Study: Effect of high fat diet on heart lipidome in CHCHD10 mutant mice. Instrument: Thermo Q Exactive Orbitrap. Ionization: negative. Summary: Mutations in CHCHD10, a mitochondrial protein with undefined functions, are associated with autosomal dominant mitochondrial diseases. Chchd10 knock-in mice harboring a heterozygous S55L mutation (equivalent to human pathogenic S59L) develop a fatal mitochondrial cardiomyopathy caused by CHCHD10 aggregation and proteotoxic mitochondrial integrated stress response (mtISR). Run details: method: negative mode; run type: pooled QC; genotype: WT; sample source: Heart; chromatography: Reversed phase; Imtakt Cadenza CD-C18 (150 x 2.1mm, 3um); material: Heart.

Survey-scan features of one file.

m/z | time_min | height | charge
417.2133 | 8.39 | 1.0e5 | -
465.1178 | 8.39 | 8.6e4 | -
422.1324 | 8.40 | 9.3e5 | 1
448.1557 | 8.40 | 2.2e5 | -
475.1146 | 8.40 | 2.0e5 | -
432.1609 | 8.40 | 1.6e5 | -
449.1628 | 8.40 | 1.5e5 | -
483.1152 | 8.40 | 1.1e5 | -
453.1589 | 8.40 | 1.1e5 | 1
387.2099 | 8.40 | 1.1e5 | -
752.3960 | 8.40 | 9.0e4 | 1
706.3910 | 8.41 | 4.9e5 | 1
481.1131 | 8.41 | 3.0e5 | -
709.3987 | 8.41 | 2.3e5 | 1
930.3630 | 8.41 | 1.9e5 | 1
438.1271 | 8.41 | 1.7e5 | 1
477.1127 | 8.41 | 1.2e5 | -
558.1539 | 8.41 | 1.1e5 | -
825.1085 | 8.41 | 8.7e4 | 1
402.1504 | 8.41 | 8.3e4 | -
481.3324 | 8.42 | 1.6e5 | 1
480.1142 | 8.42 | 1.4e5 | -
388.2111 | 8.42 | 1.1e5 | -
479.1125 | 8.43 | 2.0e5 | -
473.2827 | 8.43 | 1.1e5 | 1
500.3958 | 8.48 | 1.6e5 | 1
652.2611 | 8.48 | 1.1e5 | -
522.2731 | 8.49 | 2.6e5 | 1
668.2777 | 8.49 | 2.2e5 | -
311.2956 | 8.49 | 1.8e5 | -
562.2922 | 8.49 | 3.4e5 | -
337.3112 | 8.49 | 1.5e5 | 1
467.3234 | 8.49 | 1.1e5 | -
549.2927 | 8.50 | 7.8e5 | 1
600.2897 | 8.50 | 5.8e5 | -
929.6370 | 8.50 | 4.8e5 | 1
1019.6060 | 8.50 | 1.1e5 | 1
534.3078 | 8.50 | 1.1e5 | -
605.2426 | 8.50 | 8.5e4 | -
951.6189 | 8.51 | 3.6e5 | 1
594.2728 | 8.51 | 2.1e5 | 1
548.2759 | 8.51 | 2.0e5 | -
662.2599 | 8.51 | 1.3e5 | 1
590.2606 | 8.51 | 1.0e5 | 1
564.2396 | 8.52 | 2.7e5 | 1
526.4112 | 8.52 | 1.5e5 | 1
646.2803 | 8.52 | 8.5e4 | -
533.3055 | 8.52 | 4.8e5 | -
584.2748 | 8.52 | 2.7e5 | 1
563.2953 | 8.52 | 1.2e5 | -
684.2504 | 8.52 | 9.8e4 | -
601.2932 | 8.53 | 1.8e5 | 1
616.2634 | 8.53 | 1.3e5 | -
1036.5958 | 8.53 | 8.8e4 | -
617.2813 | 8.54 | 1.7e5 | -
685.2685 | 8.54 | 8.4e4 | -
565.2663 | 8.54 | 9.4e4 | -
490.3304 | 8.57 | 3.8e5 | 1
429.1738 | 8.58 | 1.7e5 | 1
329.2487 | 8.60 | 2.6e5 | 1
448.1474 | 8.60 | 1.5e5 | -
713.1310 | 8.60 | 1.1e5 | -
485.0690 | 8.61 | 1.5e5 | -
972.5102 | 8.63 | 1.1e5 | 1
494.3255 | 8.65 | 3.5e5 | 1
971.5066 | 8.66 | 2.1e5 | -
628.3642 | 8.72 | 1.7e5 | 1
466.3311 | 8.73 | 2.9e5 | 1
601.3453 | 8.73 | 1.0e5 | -
382.1616 | 8.73 | 9.9e4 | -
313.0786 | 8.75 | 8.2e4 | -
534.1540 | 8.76 | 1.3e5 | -
473.2828 | 8.76 | 1.0e5 | 1
466.1664 | 8.77 | 4.2e5 | 1
364.2112 | 8.77 | 1.6e5 | 1
442.0715 | 8.77 | 1.5e5 | -
470.1610 | 8.77 | 1.2e5 | 1
655.1597 | 8.77 | 1.2e5 | -
438.1187 | 8.77 | 1.0e5 | -
623.4439 | 8.77 | 9.6e4 | 1
439.1175 | 8.77 | 9.6e4 | -
249.9782 | 8.77 | 9.1e4 | -
311.1688 | 8.77 | 9.5e5 | 1
325.1843 | 8.77 | 8.6e5 | 1
339.1998 | 8.77 | 6.3e5 | 1
457.1133 | 8.77 | 3.6e5 | 1
231.9317 | 8.77 | 3.3e5 | -
297.1530 | 8.77 | 3.2e5 | 1
265.1480 | 8.77 | 1.8e5 | 1
481.3326 | 8.77 | 1.7e5 | -
408.1611 | 8.77 | 1.7e5 | -
441.1180 | 8.77 | 1.4e5 | -
236.1055 | 8.77 | 1.1e5 | -
347.0400 | 8.77 | 1.0e5 | -
377.1639 | 8.77 | 9.8e4 | 1
435.1194 | 8.77 | 9.2e4 | -
455.1127 | 8.78 | 2.5e5 | -
363.2099 | 8.78 | 2.1e5 | -
293.1760 | 8.79 | 3.6e5 | -
424.1561 | 8.79 | 2.6e5 | 1
451.1147 | 8.79 | 2.1e5 | 1
456.1143 | 8.79 | 1.7e5 | -
658.3910 | 8.80 | 5.7e5 | 1
454.1138 | 8.80 | 2.5e5 | -
634.8818 | 8.80 | 9.7e4 | 1
400.1288 | 8.81 | 3.9e5 | 1
499.3643 | 8.81 | 2.4e5 | 1
440.0746 | 8.81 | 1.8e5 | 1
561.3581 | 8.81 | 2.6e5 | 1
515.3526 | 8.81 | 2.1e5 | 1
427.1635 | 8.81 | 1.4e5 | -
551.3294 | 8.82 | 5.3e5 | 1
995.1929 | 8.82 | 1.9e5 | 1
221.1547 | 8.82 | 8.3e4 | -
299.2592 | 8.83 | 6.5e5 | 1
578.3484 | 8.84 | 7.8e5 | 1
1012.1833 | 8.84 | 1.4e5 | 1
971.5066 | 8.93 | 3.4e5 | 1
993.4888 | 8.93 | 8.7e4 | 1
525.3799 | 8.94 | 1.3e5 | 1
825.1086 | 8.95 | 7.9e5 | 1
797.1136 | 8.95 | 2.4e5 | 1
542.3718 | 8.95 | 1.3e5 | -
588.3775 | 8.96 | 1.8e5 | 1
577.3453 | 8.97 | 4.8e5 | -
541.3685 | 8.97 | 3.3e5 | -
842.0986 | 8.97 | 2.7e5 | 1
587.3742 | 8.98 | 4.8e5 | -
701.3517 | 8.98 | 3.0e5 | 1
799.1099 | 8.98 | 2.2e5 | 1
579.3412 | 8.99 | 1.8e5 | -
325.2751 | 9.02 | 5.4e5 | 1
429.1741 | 9.09 | 8.4e4 | -
448.1482 | 9.11 | 1.1e5 | 1
675.3820 | 9.14 | 1.4e5 | -
329.2489 | 9.14 | 4.4e5 | 1
597.3974 | 9.16 | 1.6e5 | 1
649.3664 | 9.18 | 3.0e5 | 1
596.3939 | 9.18 | 4.8e5 | -
1013.4761 | 9.20 | 9.6e4 | 1
945.4883 | 9.21 | 3.8e5 | 1
947.5021 | 9.23 | 1.1e5 | -
567.3834 | 9.26 | 9.4e4 | 1
603.3608 | 9.26 | 1.5e5 | -
630.3796 | 9.27 | 3.8e5 | 1
534.2952 | 9.28 | 3.1e5 | -
613.3892 | 9.28 | 2.1e5 | -
953.5985 | 9.28 | 1.3e5 | -
585.2637 | 9.28 | 1.3e5 | 1
405.1739 | 9.28 | 1.2e5 | -
549.2660 | 9.29 | 1.1e5 | -
595.2624 | 9.29 | 1.1e5 | 1
305.2487 | 9.29 | 1.0e5 | -
601.2795 | 9.30 | 3.0e5 | -
618.2712 | 9.30 | 1.0e5 | 1
954.6014 | 9.30 | 8.8e4 | 1
550.2823 | 9.31 | 9.3e5 | 1
566.2560 | 9.31 | 9.9e4 | -
727.3672 | 9.31 | 9.3e4 | -
424.1478 | 9.31 | 1.5e5 | 1
669.2669 | 9.31 | 1.2e5 | -
299.2592 | 9.31 | 1.1e5 | -
663.2497 | 9.31 | 8.3e4 | -
523.2629 | 9.32 | 1.5e5 | 1
563.2822 | 9.32 | 1.5e5 | -
602.2831 | 9.33 | 1.0e5 | -
1065.4483 | 9.49 | 8.8e4 | 1
945.4882 | 9.50 | 8.8e5 | 1
1013.4759 | 9.50 | 2.1e5 | 1
1043.4653 | 9.50 | 1.2e5 | 1
961.4623 | 9.50 | 1.3e5 | 1
1030.4652 | 9.50 | 1.4e5 | -
736.5202 | 9.58 | 4.5e5 | 1
508.3411 | 9.58 | 1.9e5 | 1
950.5260 | 9.67 | 8.3e4 | -
949.5228 | 9.68 | 1.4e5 | -
677.3975 | 9.77 | 4.7e5 | 1
651.3818 | 9.80 | 5.6e5 | 1
467.3204 | 9.81 | 9.6e4 | 1
976.4176 | 9.81 | 8.6e4 | 1
1013.4757 | 9.81 | 3.0e5 | 1
961.4621 | 9.81 | 1.9e5 | 1
1043.4650 | 9.81 | 1.9e5 | 1
1065.4479 | 9.81 | 1.2e5 | -
1007.4587 | 9.82 | 1.1e5 | 1
1030.4652 | 9.83 | 2.0e5 | 1
1081.4648 | 9.83 | 1.1e5 | -
1029.4506 | 9.83 | 8.3e4 | -
431.1897 | 9.85 | 1.2e5 | -
450.1637 | 9.88 | 1.8e5 | -
973.5217 | 9.88 | 8.3e4 | -
331.2644 | 9.89 | 2.0e5 | 1
949.5229 | 9.99 | 2.1e5 | 1
866.5567 | 10.11 | 9.2e4 | 1
384.1613 | 10.15 | 9.8e4 | 1
613.3898 | 10.16 | 2.5e5 | -
567.3841 | 10.16 | 1.3e5 | -
358.1618 | 10.16 | 9.2e4 | -
630.3800 | 10.16 | 6.3e5 | 1
604.3645 | 10.16 | 3.1e5 | -
